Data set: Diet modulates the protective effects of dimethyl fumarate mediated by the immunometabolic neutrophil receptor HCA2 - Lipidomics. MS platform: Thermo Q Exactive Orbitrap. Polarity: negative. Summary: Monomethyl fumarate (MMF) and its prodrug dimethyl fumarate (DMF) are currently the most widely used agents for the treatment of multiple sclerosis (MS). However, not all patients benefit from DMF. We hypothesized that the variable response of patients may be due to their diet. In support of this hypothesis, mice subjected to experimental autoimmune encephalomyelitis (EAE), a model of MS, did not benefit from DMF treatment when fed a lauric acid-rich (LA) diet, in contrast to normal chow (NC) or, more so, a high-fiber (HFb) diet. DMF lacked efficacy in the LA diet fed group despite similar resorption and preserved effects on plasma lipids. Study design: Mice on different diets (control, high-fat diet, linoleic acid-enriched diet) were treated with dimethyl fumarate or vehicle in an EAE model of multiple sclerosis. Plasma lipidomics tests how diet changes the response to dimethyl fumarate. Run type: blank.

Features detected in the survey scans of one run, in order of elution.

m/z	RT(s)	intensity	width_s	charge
674.729	2253	2.8e4	15	-
512.803	2253	2.3e4	10	-
514.803	2253	2.2e4	24	-
688.745	2253	1.7e4	15	-
481.804	2253	1.6e4	16	-
483.835	2253	1.1e4	39	-
557.800	2261	1.2e4	29	-
660.712	2264	2.3e4	13	-
427.808	2264	1.9e4	13	-
467.788	2264	1.9e4	13	-
481.804	2264	1.8e4	13	-
395.782	2264	1.6e4	13	-
543.784	2264	1.6e4	18	-
380.886	2264	1.5e4	13	-
409.798	2264	1.4e4	34	-
526.818	2264	1.1e4	34	-
420.843	2264	1.1e4	11	-
463.770	2264	1.0e4	16	-
557.836	2264	1.0e4	39	-
571.853	2264	9.7e3	39	-
